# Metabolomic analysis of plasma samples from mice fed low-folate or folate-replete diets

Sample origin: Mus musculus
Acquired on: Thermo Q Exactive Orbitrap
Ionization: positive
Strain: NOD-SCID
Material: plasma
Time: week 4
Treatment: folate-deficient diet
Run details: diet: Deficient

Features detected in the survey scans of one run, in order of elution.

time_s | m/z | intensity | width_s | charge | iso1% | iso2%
183 | 144.066 | 2.2e5 | 25 | - | - | -
183 | 280.154 | 2.1e5 | 20 | - | - | -
183 | 158.081 | 1.8e5 | 60 | - | - | -
183 | 173.137 | 1.2e5 | 36 | - | - | -
183 | 173.117 | 1.1e5 | 94 | - | - | -
183 | 179.064 | 6.8e4 | 32 | - | - | -
183 | 192.138 | 6.7e4 | 11 | - | - | -
183 | 324.845 | 6.4e4 | 24 | - | - | -
183 | 149.027 | 5.5e4 | 11 | - | - | -
183 | 120.081 | 5.1e4 | 5 | - | - | -
184 | 157.170 | 3.3e5 | 44 | - | - | -
184 | 200.084 | 1.9e5 | 17 | - | - | -
184 | 153.110 | 1.0e5 | 25 | - | - | -
184 | 175.048 | 7.7e4 | 5 | - | - | -
184 | 227.139 | 6.8e4 | 29 | - | - | -
184 | 905.593 | 6.2e4 | 5 | - | - | -
184 | 187.108 | 5.7e4 | 19 | - | - | -
185 | 190.050 | 4.5e5 | 17 | - | - | -
185 | 177.066 | 1.7e5 | 12 | - | - | -
185 | 150.058 | 1.1e5 | 16 | - | - | -
185 | 336.193 | 9.3e4 | 58 | - | - | -
185 | 170.125 | 8.9e4 | 17 | - | - | -
185 | 212.112 | 7.6e4 | 29 | - | - | -
185 | 83.085 | 6.6e4 | 24 | - | - | -
185 | 186.160 | 6.4e4 | 11 | - | - | -
186 | 180.102 | 1.1e5 | 64 | - | - | -
186 | 182.085 | 9.9e4 | 26 | - | - | -
186 | 233.186 | 9.8e4 | 25 | - | - | -
186 | 159.113 | 7.8e4 | 35 | - | - | -
186 | 283.165 | 5.9e4 | 12 | - | - | -
187 | 244.154 | 2.8e5 | 41 | - | - | -
187 | 201.102 | 2.4e5 | 16 | - | - | -
187 | 171.102 | 1.6e5 | 28 | - | - | -
187 | 117.070 | 1.3e5 | 24 | - | - | -
187 | 205.097 | 9.0e4 | 16 | - | - | -
187 | 97.101 | 9.0e4 | 31 | - | - | -
187 | 157.097 | 7.6e4 | 119 | - | - | -
187 | 127.087 | 6.2e4 | 12 | - | - | -
187 | 71.085 | 4.4e4 | 14 | - | - | -
189 | 143.126 | 4.4e5 | 26 | - | - | -
